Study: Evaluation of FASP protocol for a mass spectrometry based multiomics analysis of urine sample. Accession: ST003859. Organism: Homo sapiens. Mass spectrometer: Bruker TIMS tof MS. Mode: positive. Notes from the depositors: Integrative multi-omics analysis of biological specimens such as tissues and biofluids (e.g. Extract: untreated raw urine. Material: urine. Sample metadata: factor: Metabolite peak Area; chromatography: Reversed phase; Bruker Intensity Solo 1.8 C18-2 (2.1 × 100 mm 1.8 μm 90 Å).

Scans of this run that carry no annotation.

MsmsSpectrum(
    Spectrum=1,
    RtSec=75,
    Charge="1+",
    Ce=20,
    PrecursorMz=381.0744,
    peakList={40.962: 32, 44.048: 29, 111.051: 19, 136.046: 100, 152.021: 48, 153.928: 15, 168.060: 22, 169.057: 31, 178.055: 22, 189.157: 21, 219.045: 18, 243.989: 21, 251.108: 19, 263.076: 18, 266.873: 22, 269.118: 36, 304.926: 21, 306.058: 19}
)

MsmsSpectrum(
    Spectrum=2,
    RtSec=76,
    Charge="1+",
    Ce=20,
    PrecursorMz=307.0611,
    peakList={40.961: 27, 43.950: 7, 45.033: 42, 52.038: 7, 91.887: 7, 125.074: 7, 129.062: 8, 130.087: 23, 136.047: 100, 136.969: 12, 194.005: 47, 195.025: 33, 222.026: 7, 232.067: 26, 261.259: 7, 267.312: 7, 302.896: 7, 304.030: 7}
)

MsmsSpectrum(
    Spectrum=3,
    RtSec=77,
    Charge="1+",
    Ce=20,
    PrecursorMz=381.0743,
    peakList={73.027: 72, 136.047: 72, 138.051: 100, 158.919: 71, 171.075: 54, 206.017: 43, 223.020: 74, 235.079: 29, 241.934: 71, 245.077: 42, 265.033: 58, 268.086: 49, 268.144: 51, 270.046: 74, 270.064: 58, 326.088: 54, 364.025: 35, 381.075: 93}
)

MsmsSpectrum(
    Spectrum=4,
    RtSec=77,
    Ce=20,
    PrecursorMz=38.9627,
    peakList={96.793: 100, 115.877: 100, 117.963: 100, 122.582: 100, 139.548: 100, 158.179: 100, 165.601: 100, 166.523: 100, 175.919: 100, 192.660: 100, 208.383: 100, 237.830: 100, 243.918: 100, 263.522: 100, 282.165: 100, 287.164: 100, 301.770: 100, 365.610: 100}
)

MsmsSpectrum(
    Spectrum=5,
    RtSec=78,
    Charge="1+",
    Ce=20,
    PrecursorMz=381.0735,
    peakList={40.960: 95, 80.946: 47, 84.045: 100, 124.989: 56, 152.021: 53, 154.043: 42, 189.073: 71, 207.024: 41, 225.133: 48, 234.011: 57, 247.113: 43, 248.114: 51, 262.870: 59, 266.868: 39, 267.021: 44, 268.088: 99, 269.119: 52, 332.061: 51}
)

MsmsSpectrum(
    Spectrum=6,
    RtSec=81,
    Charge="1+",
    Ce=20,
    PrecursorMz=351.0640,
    peakList={43.029: 58, 45.033: 65, 61.038: 48, 62.980: 76, 84.044: 58, 104.990: 47, 114.065: 100, 138.052: 64, 140.041: 41, 152.019: 36, 159.063: 47, 161.022: 59, 173.010: 62, 187.016: 47, 199.069: 34, 203.051: 83, 224.945: 37, 251.104: 42}
)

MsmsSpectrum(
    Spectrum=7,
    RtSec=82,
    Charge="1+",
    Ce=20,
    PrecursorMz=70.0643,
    peakList={53.039: 88, 55.326: 16, 68.049: 82, 70.068: 100}
)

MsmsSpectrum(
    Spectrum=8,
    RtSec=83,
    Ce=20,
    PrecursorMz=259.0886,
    peakList={41.038: 47, 43.030: 28, 54.034: 26, 56.048: 78, 57.033: 30, 69.033: 26, 84.084: 26, 85.027: 32, 102.053: 55, 109.039: 26, 127.048: 100, 129.101: 58, 132.064: 39, 144.099: 66, 145.009: 28, 240.128: 33, 242.132: 42, 243.097: 28}
)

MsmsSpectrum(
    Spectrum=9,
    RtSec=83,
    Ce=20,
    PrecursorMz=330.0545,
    peakList={45.033: 73, 55.018: 15, 57.033: 100, 58.065: 18, 61.026: 33, 69.031: 15, 73.028: 40, 85.029: 17, 85.066: 16, 112.085: 16, 136.085: 31, 137.082: 24, 154.097: 19, 163.083: 19, 208.025: 30, 254.066: 17, 277.087: 15, 314.070: 17}
)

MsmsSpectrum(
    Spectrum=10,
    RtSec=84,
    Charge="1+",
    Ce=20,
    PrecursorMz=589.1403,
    peakList={81.036: 38, 109.028: 42, 121.062: 36, 134.059: 32, 140.011: 30, 177.030: 100, 177.995: 37, 211.067: 50, 230.120: 35, 238.069: 32, 256.020: 31, 274.088: 43, 277.088: 45, 288.057: 30, 298.049: 75, 364.058: 65, 505.100: 33, 571.131: 41}
)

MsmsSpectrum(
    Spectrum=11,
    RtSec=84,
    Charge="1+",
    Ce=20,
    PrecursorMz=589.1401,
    peakList={97.028: 36, 130.048: 61, 147.071: 32, 177.995: 40, 179.052: 32, 188.052: 31, 194.082: 42, 200.085: 36, 226.067: 42, 229.117: 53, 238.068: 70, 274.089: 72, 275.092: 34, 351.066: 36, 379.072: 36, 505.101: 61, 571.133: 46, 589.140: 100}
)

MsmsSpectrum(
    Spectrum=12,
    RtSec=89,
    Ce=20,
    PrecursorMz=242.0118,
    peakList={42.034: 33, 44.978: 91, 45.987: 21, 46.994: 29, 47.990: 22, 56.049: 41, 58.028: 35, 61.038: 22, 74.006: 50, 74.030: 35, 78.966: 100, 84.043: 57, 90.967: 27, 110.067: 28, 120.010: 66, 152.962: 27, 180.110: 29, 225.100: 24}
)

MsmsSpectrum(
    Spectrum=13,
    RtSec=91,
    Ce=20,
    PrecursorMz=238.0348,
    peakList={43.017: 58, 44.047: 36, 55.016: 100, 56.048: 45, 57.069: 51, 58.993: 32, 59.071: 53, 62.981: 72, 70.027: 35, 73.029: 78, 77.006: 39, 85.009: 47, 86.990: 40, 101.019: 49, 116.051: 41, 156.985: 45, 174.018: 36, 192.064: 55}
)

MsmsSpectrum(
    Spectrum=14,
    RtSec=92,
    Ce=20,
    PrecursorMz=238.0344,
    peakList={41.037: 10, 41.962: 5, 44.012: 5, 44.979: 37, 45.033: 100, 47.570: 35, 56.049: 32, 58.995: 32, 59.001: 32, 60.047: 52, 102.982: 29, 135.054: 15, 146.537: 11, 150.074: 30, 163.061: 32, 164.049: 22, 166.032: 10, 174.020: 40}
)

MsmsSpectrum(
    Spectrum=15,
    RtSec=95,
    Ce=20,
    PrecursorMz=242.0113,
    peakList={43.016: 10, 44.048: 13, 44.979: 100, 45.977: 12, 46.994: 31, 47.989: 15, 55.017: 16, 71.016: 9, 73.028: 10, 74.004: 46, 74.022: 10, 78.966: 44, 84.043: 11, 90.966: 18, 116.069: 13, 120.009: 23, 134.954: 30, 152.965: 16}
)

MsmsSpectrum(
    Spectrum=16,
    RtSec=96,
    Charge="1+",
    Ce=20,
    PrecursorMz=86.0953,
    peakList={43.028: 100, 43.988: 64, 55.016: 83, 69.068: 94, 86.093: 85}
)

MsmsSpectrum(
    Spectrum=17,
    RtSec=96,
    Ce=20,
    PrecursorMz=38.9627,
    peakList={46.403: 100, 49.560: 100, 61.383: 100, 65.365: 100, 71.366: 100, 75.052: 100, 84.625: 100, 101.601: 100, 116.709: 100, 135.168: 100, 179.556: 100, 180.945: 100, 192.171: 100, 200.945: 100, 211.896: 100, 214.835: 100, 249.825: 100, 268.361: 100}
)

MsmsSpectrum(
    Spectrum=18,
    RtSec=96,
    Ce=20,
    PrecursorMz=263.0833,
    peakList={41.032: 13, 41.039: 13, 43.020: 18, 44.049: 46, 46.028: 16, 53.038: 13, 56.048: 100, 70.027: 25, 74.022: 17, 84.043: 19, 84.079: 25, 88.020: 15, 148.059: 18, 148.988: 11, 153.099: 13, 157.097: 16, 183.036: 13, 207.013: 14}
)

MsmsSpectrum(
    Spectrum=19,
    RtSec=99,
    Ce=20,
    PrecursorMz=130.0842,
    peakList={41.038: 34, 42.034: 61, 43.018: 57, 46.064: 100, 56.049: 58, 56.064: 23, 56.877: 6, 67.054: 30, 84.079: 23}
)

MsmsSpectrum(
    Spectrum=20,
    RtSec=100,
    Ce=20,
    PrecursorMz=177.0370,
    peakList={40.008: 16, 57.985: 100, 84.080: 80, 113.921: 16, 160.926: 16}
)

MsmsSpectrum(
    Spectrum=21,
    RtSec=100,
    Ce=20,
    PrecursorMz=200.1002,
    peakList={41.040: 100, 70.051: 19, 70.071: 65, 78.034: 85, 84.081: 57, 114.563: 13, 125.032: 54, 127.261: 13, 144.078: 47, 151.003: 13, 173.896: 13, 178.955: 13, 183.107: 19}
)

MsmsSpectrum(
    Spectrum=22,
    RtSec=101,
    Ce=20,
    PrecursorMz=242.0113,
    peakList={41.025: 34, 44.979: 90, 45.987: 21, 47.012: 22, 58.064: 46, 59.990: 26, 61.029: 20, 70.063: 21, 74.005: 88, 74.022: 33, 76.001: 17, 78.966: 100, 84.045: 24, 90.964: 24, 107.069: 28, 112.049: 17, 152.965: 37, 178.093: 43}
)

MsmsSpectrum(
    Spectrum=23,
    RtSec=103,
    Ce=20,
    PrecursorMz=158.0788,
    peakList={43.018: 100, 43.041: 31, 49.600: 6, 56.049: 67, 62.253: 6, 62.849: 6, 68.048: 39, 69.590: 6, 70.064: 37, 70.088: 10, 70.409: 6, 71.047: 79, 76.039: 6, 91.294: 6, 107.998: 6, 112.087: 37, 140.801: 22, 145.477: 6}
)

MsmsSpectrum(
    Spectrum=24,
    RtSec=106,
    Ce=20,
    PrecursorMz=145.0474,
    peakList={42.033: 44, 43.017: 100, 44.012: 17, 53.003: 5, 57.033: 18, 57.069: 4, 58.065: 59, 58.993: 37, 59.071: 19, 59.078: 18, 84.078: 18, 84.851: 8, 85.027: 35, 85.056: 5, 98.095: 42}
)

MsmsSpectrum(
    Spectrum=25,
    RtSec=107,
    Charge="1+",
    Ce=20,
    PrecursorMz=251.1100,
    peakList={42.036: 62, 43.018: 60, 54.990: 14, 58.903: 14, 58.994: 90, 61.037: 100, 68.996: 57, 110.069: 92, 117.993: 14, 127.915: 14, 128.012: 84, 160.082: 14, 161.024: 38, 170.996: 14, 171.931: 14, 172.153: 14, 205.094: 46, 233.052: 49}
)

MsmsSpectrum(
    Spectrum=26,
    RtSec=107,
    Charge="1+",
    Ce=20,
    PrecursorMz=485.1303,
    peakList={45.033: 35, 122.024: 28, 131.041: 30, 132.009: 19, 144.063: 20, 167.035: 23, 177.036: 19, 188.088: 28, 196.027: 20, 235.019: 21, 247.199: 23, 275.009: 21, 298.050: 79, 299.047: 65, 301.055: 17, 359.199: 19, 365.063: 21, 485.130: 100}
)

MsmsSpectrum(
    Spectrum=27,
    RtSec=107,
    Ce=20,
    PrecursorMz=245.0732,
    peakList={41.037: 28, 43.017: 30, 44.049: 74, 55.017: 100, 56.048: 13, 70.065: 12, 73.028: 14, 82.026: 14, 84.044: 17, 114.065: 18, 125.032: 28, 139.049: 21, 151.049: 13, 155.042: 34, 166.046: 21, 167.042: 41, 191.043: 13, 211.069: 12}
)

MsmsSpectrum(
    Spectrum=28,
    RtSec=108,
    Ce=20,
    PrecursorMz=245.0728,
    peakList={43.017: 28, 44.049: 68, 54.033: 75, 55.016: 100, 55.040: 32, 56.049: 69, 57.032: 28, 61.027: 26, 65.038: 33, 68.049: 34, 82.027: 42, 125.033: 60, 155.042: 53, 163.048: 44, 167.045: 48, 179.043: 28, 191.043: 46, 209.054: 47}
)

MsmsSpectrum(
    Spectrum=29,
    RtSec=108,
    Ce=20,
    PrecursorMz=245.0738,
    peakList={41.038: 31, 43.017: 42, 44.049: 100, 53.038: 40, 54.033: 70, 55.017: 92, 56.049: 61, 65.037: 49, 68.049: 22, 82.028: 30, 125.033: 21, 139.048: 26, 155.043: 42, 157.058: 19, 163.048: 29, 167.043: 48, 191.043: 61, 209.056: 34}
)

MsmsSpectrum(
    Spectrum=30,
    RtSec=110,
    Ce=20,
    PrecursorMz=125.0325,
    peakList={41.037: 57, 42.033: 83, 51.021: 46, 54.033: 100, 55.018: 65, 55.053: 15, 55.408: 7, 56.054: 28, 82.028: 30, 84.079: 92, 98.058: 37}
)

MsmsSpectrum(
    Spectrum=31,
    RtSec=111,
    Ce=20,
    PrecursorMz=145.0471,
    peakList={41.038: 37, 42.034: 45, 43.017: 100, 44.021: 14, 57.032: 13, 58.064: 36, 59.072: 14, 66.046: 10, 85.028: 11, 85.306: 3, 86.214: 2, 98.095: 27}
)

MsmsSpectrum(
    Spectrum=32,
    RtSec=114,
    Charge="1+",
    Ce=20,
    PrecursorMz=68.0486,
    peakList={41.038: 20, 42.033: 60, 45.778: 6, 56.698: 6, 68.048: 100}
)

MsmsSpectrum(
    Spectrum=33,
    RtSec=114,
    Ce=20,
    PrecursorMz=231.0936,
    peakList={42.033: 18, 43.017: 83, 44.049: 15, 46.213: 4, 49.766: 4, 67.055: 25, 68.048: 19, 70.029: 19, 70.064: 100, 70.539: 4, 71.067: 8, 88.041: 30, 104.056: 12, 122.057: 20, 125.071: 17, 171.075: 41, 185.092: 5, 196.060: 64}
)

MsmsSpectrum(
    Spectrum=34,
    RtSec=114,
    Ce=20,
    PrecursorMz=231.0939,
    peakList={43.017: 23, 45.328: 1, 53.002: 10, 58.064: 5, 58.993: 6, 62.060: 9, 70.027: 18, 70.064: 100, 70.152: 3, 88.039: 11, 93.032: 9, 116.069: 22, 139.038: 4, 171.073: 8, 172.077: 9, 187.592: 2, 196.065: 6, 196.078: 6}
)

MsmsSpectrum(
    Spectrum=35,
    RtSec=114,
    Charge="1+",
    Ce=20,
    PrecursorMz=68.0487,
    peakList={42.032: 63, 48.112: 15, 49.872: 15, 53.561: 15, 57.327: 15, 62.799: 15, 64.172: 15, 66.530: 15, 68.047: 100}
)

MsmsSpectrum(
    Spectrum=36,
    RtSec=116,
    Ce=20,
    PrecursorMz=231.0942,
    peakList={43.017: 23, 53.038: 9, 56.057: 14, 58.064: 11, 60.043: 8, 60.079: 11, 61.082: 4, 70.027: 10, 70.064: 100, 71.049: 11, 71.068: 8, 84.044: 7, 88.038: 27, 116.068: 20, 134.057: 7, 185.124: 3, 196.058: 10, 214.068: 7}
)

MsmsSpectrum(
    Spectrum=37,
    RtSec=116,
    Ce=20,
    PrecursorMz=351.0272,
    peakList={41.039: 48, 44.980: 52, 46.028: 40, 60.080: 100, 85.027: 39, 108.042: 30, 121.012: 39, 122.024: 29, 125.055: 28, 134.045: 27, 136.037: 29, 141.016: 42, 151.084: 28, 171.063: 72, 186.019: 67, 189.040: 30, 196.060: 26, 231.039: 39}
)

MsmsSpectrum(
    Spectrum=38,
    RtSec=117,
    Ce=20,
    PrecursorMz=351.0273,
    peakList={44.978: 37, 46.994: 52, 48.740: 42, 57.038: 56, 74.004: 41, 85.028: 100, 113.021: 81, 142.030: 90, 142.084: 59, 144.102: 82, 171.062: 96, 172.071: 59, 172.094: 47, 185.054: 54, 186.020: 62, 186.030: 41, 230.007: 55, 306.231: 68}
)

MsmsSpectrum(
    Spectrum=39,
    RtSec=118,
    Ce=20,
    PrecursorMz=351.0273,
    peakList={41.040: 21, 44.049: 22, 44.644: 25, 47.988: 20, 53.037: 27, 55.934: 27, 56.046: 20, 58.993: 59, 59.036: 23, 71.739: 22, 85.027: 60, 120.018: 34, 134.042: 22, 152.070: 20, 171.063: 68, 186.022: 100, 187.024: 47, 233.991: 22}
)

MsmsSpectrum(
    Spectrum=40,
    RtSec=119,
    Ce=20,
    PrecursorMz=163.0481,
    peakList={47.903: 12, 51.022: 58, 65.025: 18, 65.037: 100, 73.892: 12, 80.049: 70, 92.048: 15, 145.008: 69}
)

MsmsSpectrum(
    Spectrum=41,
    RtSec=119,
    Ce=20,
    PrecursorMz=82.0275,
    peakList={42.373: 24, 56.071: 53, 56.082: 100, 61.886: 24, 66.986: 53, 80.049: 58}
)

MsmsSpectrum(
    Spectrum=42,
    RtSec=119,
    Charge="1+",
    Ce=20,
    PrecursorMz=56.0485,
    peakList={56.346: 100}
)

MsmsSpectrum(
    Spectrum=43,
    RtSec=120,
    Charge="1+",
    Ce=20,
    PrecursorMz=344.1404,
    peakList={45.032: 4, 45.043: 3, 57.033: 4, 60.081: 3, 70.065: 3, 85.026: 3, 95.059: 22, 95.072: 4, 100.074: 3, 112.084: 12, 141.039: 3, 150.099: 11, 168.110: 100, 169.032: 4, 169.114: 14, 203.135: 6, 204.118: 4, 211.116: 4}
)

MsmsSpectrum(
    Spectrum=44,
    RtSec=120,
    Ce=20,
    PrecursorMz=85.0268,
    peakList={42.034: 69, 44.996: 94, 56.048: 76, 57.033: 100}
)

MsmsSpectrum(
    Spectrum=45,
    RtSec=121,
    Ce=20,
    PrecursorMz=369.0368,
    peakList={43.054: 24, 55.017: 36, 57.032: 15, 57.071: 15, 58.994: 14, 61.040: 14, 85.028: 14, 96.080: 15, 126.054: 18, 129.015: 19, 142.030: 17, 156.073: 18, 177.038: 47, 186.019: 100, 188.099: 23, 225.095: 28, 229.151: 100, 248.018: 18}
)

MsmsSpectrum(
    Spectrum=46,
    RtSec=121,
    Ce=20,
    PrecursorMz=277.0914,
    peakList={42.041: 37, 43.019: 31, 44.049: 81, 55.054: 100, 55.931: 31, 56.049: 50, 60.043: 25, 65.038: 34, 70.028: 49, 82.063: 26, 85.028: 49, 85.063: 28, 102.090: 26, 114.068: 49, 148.036: 29, 194.104: 26, 235.142: 26, 260.126: 37}
)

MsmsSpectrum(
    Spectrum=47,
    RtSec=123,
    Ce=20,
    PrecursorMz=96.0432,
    peakList={41.290: 9, 42.033: 52, 47.877: 9, 51.022: 47, 54.033: 77, 55.802: 9, 56.132: 9, 57.773: 9, 58.232: 9, 64.041: 9, 64.091: 9, 68.048: 100, 75.813: 9, 80.149: 9, 83.316: 9, 94.530: 9}
)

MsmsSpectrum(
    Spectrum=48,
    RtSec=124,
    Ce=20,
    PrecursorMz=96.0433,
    peakList={41.037: 100, 41.972: 6, 42.033: 29, 53.038: 30, 55.041: 35, 67.640: 6, 68.048: 34, 77.959: 6, 82.452: 6, 93.084: 6, 96.047: 34}
)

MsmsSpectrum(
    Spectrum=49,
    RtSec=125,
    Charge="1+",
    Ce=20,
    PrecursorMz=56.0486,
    peakList={43.004: 100}
)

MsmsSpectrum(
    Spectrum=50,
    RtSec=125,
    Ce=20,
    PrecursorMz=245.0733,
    peakList={41.038: 26, 43.017: 52, 54.033: 64, 55.017: 100, 56.049: 21, 58.064: 30, 65.038: 65, 68.049: 22, 70.064: 65, 120.042: 30, 125.033: 60, 148.037: 30, 155.042: 61, 163.048: 30, 167.043: 25, 179.043: 33, 191.044: 49, 209.053: 35}
)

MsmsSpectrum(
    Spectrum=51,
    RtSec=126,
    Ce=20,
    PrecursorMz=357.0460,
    peakList={45.033: 18, 45.044: 12, 45.053: 11, 70.064: 11, 110.070: 12, 114.064: 100, 116.068: 12, 124.076: 13, 129.099: 12, 137.104: 11, 142.083: 15, 146.027: 11, 173.071: 10, 182.129: 11, 186.035: 11, 227.991: 13, 259.078: 18, 262.144: 12}
)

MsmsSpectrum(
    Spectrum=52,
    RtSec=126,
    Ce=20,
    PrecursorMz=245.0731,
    peakList={43.017: 46, 53.037: 24, 54.033: 91, 55.017: 98, 56.049: 28, 58.064: 39, 65.037: 35, 68.049: 47, 70.064: 54, 82.028: 42, 125.032: 85, 148.038: 22, 155.043: 79, 163.047: 48, 167.043: 47, 179.042: 52, 191.042: 100, 209.053: 45}
)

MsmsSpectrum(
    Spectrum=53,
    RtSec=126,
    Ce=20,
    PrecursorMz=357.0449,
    peakList={42.034: 28, 43.028: 58, 44.061: 30, 46.029: 33, 70.064: 61, 78.759: 31, 110.071: 27, 113.058: 46, 114.065: 100, 129.100: 24, 141.017: 27, 150.053: 22, 152.067: 23, 183.082: 32, 187.104: 40, 215.137: 22, 217.128: 27, 226.112: 35}
)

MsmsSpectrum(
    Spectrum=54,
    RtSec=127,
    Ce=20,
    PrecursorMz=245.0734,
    peakList={41.038: 40, 43.017: 45, 44.049: 37, 53.038: 34, 54.032: 63, 55.017: 100, 55.053: 30, 56.048: 27, 58.065: 40, 60.080: 33, 70.064: 41, 125.033: 78, 148.037: 37, 155.042: 61, 163.048: 45, 167.042: 28, 191.041: 97, 209.053: 34}
)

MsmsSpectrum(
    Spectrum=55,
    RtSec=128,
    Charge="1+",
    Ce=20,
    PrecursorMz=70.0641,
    peakList={40.025: 11, 41.039: 11, 42.035: 18, 44.049: 13, 45.424: 3, 46.736: 3, 48.088: 3, 53.038: 16, 66.653: 3, 68.049: 13, 70.063: 100}
)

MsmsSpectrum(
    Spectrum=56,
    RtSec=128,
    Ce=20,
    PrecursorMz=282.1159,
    peakList={43.017: 1, 45.032: 5, 55.017: 2, 55.029: 3, 57.031: 2, 57.036: 1, 58.065: 1, 96.055: 1, 109.050: 5, 119.032: 1, 133.049: 7, 135.052: 3, 150.075: 100, 151.079: 7, 162.020: 1, 170.091: 2, 183.121: 1, 264.177: 2}
)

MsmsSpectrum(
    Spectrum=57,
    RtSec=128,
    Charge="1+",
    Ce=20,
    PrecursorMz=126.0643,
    peakList={40.018: 68, 41.038: 100, 42.034: 80, 42.046: 20, 43.925: 7, 52.017: 14, 54.033: 69, 55.016: 38, 56.030: 25, 56.049: 29, 66.032: 75, 70.065: 95, 85.980: 7, 95.019: 41, 109.039: 40, 114.079: 7, 115.881: 7, 126.064: 61}
)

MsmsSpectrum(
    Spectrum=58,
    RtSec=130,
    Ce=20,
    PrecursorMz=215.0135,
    peakList={41.955: 2, 42.033: 7, 44.049: 5, 45.034: 3, 55.016: 3, 57.071: 3, 58.065: 6, 70.063: 11, 72.080: 100, 73.085: 4, 95.059: 2, 96.067: 2, 97.075: 2, 100.075: 3, 128.066: 2, 153.065: 3, 169.092: 2, 171.074: 4}
)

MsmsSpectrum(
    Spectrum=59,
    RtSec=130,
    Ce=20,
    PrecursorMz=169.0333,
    peakList={43.028: 70, 44.013: 59, 53.013: 100, 53.025: 14, 53.038: 17, 54.034: 17, 54.044: 14, 55.020: 16, 55.029: 20, 70.030: 13, 70.064: 71, 78.033: 26, 95.061: 14, 97.080: 15, 112.085: 13, 123.052: 15, 141.038: 17, 152.007: 28}
)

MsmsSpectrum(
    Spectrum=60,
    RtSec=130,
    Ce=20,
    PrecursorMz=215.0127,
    peakList={42.034: 2, 43.029: 2, 43.036: 3, 43.054: 3, 56.047: 3, 57.056: 5, 58.065: 11, 58.075: 2, 60.081: 6, 70.053: 3, 70.065: 8, 72.080: 100, 73.082: 4, 118.051: 3, 125.069: 3, 128.066: 3, 169.094: 2, 171.074: 6}
)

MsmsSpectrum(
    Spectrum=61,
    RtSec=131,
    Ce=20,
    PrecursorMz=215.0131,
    peakList={42.033: 12, 43.019: 3, 44.048: 15, 45.032: 2, 45.051: 3, 56.049: 4, 57.056: 7, 58.064: 9, 60.079: 3, 70.065: 9, 71.068: 3, 72.080: 100, 73.084: 8, 84.083: 4, 127.052: 2, 144.100: 2, 168.121: 2, 171.075: 2}
)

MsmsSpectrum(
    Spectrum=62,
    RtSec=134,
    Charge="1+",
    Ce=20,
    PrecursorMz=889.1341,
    peakList={127.051: 2, 141.038: 1, 169.033: 100, 170.035: 5, 210.060: 2, 337.060: 18, 337.086: 2, 338.063: 3, 338.083: 1, 339.060: 3, 340.068: 1, 359.190: 1, 361.057: 16, 362.060: 2, 505.083: 10, 506.092: 2, 673.114: 3, 721.104: 2}
)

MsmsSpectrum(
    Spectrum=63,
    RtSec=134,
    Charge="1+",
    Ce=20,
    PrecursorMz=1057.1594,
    peakList={141.038: 2, 166.068: 2, 169.033: 100, 170.035: 6, 211.055: 1, 337.059: 43, 338.061: 5, 361.057: 17, 505.085: 23, 506.089: 4, 529.083: 8, 530.091: 2, 531.086: 2, 553.082: 2, 673.112: 5, 674.122: 2, 697.110: 3, 721.107: 2}
)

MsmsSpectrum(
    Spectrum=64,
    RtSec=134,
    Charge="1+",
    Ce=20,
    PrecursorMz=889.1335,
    peakList={96.042: 2, 141.039: 2, 151.021: 2, 169.033: 100, 170.034: 4, 175.021: 2, 215.015: 1, 337.059: 27, 338.061: 1, 361.057: 17, 362.056: 2, 505.085: 6, 506.086: 3, 529.086: 3, 538.088: 2, 673.111: 3, 674.117: 3, 697.104: 3}
)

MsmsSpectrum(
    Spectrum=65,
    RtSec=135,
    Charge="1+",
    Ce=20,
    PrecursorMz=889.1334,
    peakList={133.026: 1, 141.039: 3, 151.026: 1, 169.033: 100, 170.036: 6, 171.037: 2, 193.031: 2, 210.057: 3, 337.059: 24, 338.065: 2, 338.095: 2, 339.060: 2, 361.057: 14, 505.086: 7, 506.081: 2, 529.083: 3, 673.116: 3, 697.109: 2}
)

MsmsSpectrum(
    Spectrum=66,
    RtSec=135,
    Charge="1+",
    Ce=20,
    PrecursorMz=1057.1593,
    peakList={169.033: 100, 170.037: 3, 210.060: 2, 337.060: 44, 338.061: 6, 361.058: 16, 505.085: 21, 506.088: 5, 529.085: 7, 673.112: 7, 674.120: 3, 697.110: 1, 721.102: 1, 865.130: 1}
)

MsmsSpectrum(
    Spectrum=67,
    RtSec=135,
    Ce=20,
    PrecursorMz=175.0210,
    peakList={42.033: 12, 43.018: 100, 43.027: 18, 44.117: 5, 46.064: 27, 68.769: 8, 68.996: 99, 110.090: 4, 111.006: 17, 138.999: 11, 142.996: 4, 157.010: 17}
)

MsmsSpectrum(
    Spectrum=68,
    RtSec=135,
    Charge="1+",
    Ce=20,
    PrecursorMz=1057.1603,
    peakList={169.033: 100, 170.033: 4, 193.032: 1, 337.059: 48, 338.061: 6, 361.058: 15, 362.068: 1, 505.085: 33, 506.085: 9, 507.090: 2, 529.083: 9, 530.089: 1, 553.083: 1, 673.109: 5, 674.113: 1, 697.114: 3, 721.133: 1}
)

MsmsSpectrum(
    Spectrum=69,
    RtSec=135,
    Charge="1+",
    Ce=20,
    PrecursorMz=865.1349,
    peakList={141.039: 13, 169.033: 100, 193.026: 19, 199.082: 12, 210.059: 28, 302.096: 22, 337.057: 43, 361.059: 14, 361.078: 13, 384.024: 18, 435.073: 7, 503.949: 14, 504.614: 7, 505.088: 27, 561.224: 8, 594.964: 13, 673.124: 9, 690.154: 7}
)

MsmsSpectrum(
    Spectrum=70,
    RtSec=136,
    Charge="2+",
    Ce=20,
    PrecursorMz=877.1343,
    peakList={47.603: 7, 169.033: 100, 170.087: 7, 171.037: 6, 210.058: 15, 211.064: 5, 216.016: 5, 305.140: 6, 337.058: 42, 337.117: 7, 342.170: 7, 505.083: 12, 522.110: 4, 673.115: 8, 674.136: 6, 703.101: 3, 722.107: 5, 1231.252: 7}
)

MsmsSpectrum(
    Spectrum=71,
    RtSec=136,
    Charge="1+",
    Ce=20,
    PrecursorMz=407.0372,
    peakList={41.038: 1, 43.017: 2, 129.097: 3, 137.021: 2, 137.053: 2, 143.025: 2, 145.004: 2, 168.055: 2, 170.026: 2, 192.102: 2, 198.006: 3, 205.089: 2, 215.013: 100, 215.958: 2, 216.017: 4, 217.016: 3, 231.129: 1, 277.028: 2}
)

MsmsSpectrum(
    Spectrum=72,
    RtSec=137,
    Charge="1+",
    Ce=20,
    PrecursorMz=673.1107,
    peakList={166.067: 3, 169.033: 100, 169.068: 2, 169.999: 1, 170.078: 1, 222.092: 3, 332.766: 2, 337.059: 9, 338.067: 2, 662.755: 2}
)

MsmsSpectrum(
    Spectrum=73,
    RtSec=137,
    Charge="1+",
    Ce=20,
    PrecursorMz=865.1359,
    peakList={99.135: 4, 130.048: 10, 160.926: 4, 169.033: 100, 210.057: 36, 215.795: 5, 219.802: 4, 228.994: 4, 283.117: 20, 298.077: 17, 337.060: 27, 339.063: 14, 339.356: 8, 493.072: 14, 505.087: 12, 652.143: 18, 673.115: 8, 841.141: 9}
)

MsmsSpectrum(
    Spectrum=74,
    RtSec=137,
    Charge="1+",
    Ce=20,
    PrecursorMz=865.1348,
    peakList={61.926: 7, 130.049: 27, 169.033: 100, 191.016: 29, 209.053: 18, 247.174: 7, 249.825: 7, 273.764: 7, 336.131: 26, 337.056: 81, 357.274: 7, 361.056: 38, 409.028: 9, 442.152: 34, 505.093: 30, 567.149: 23, 599.298: 11, 674.120: 18}
)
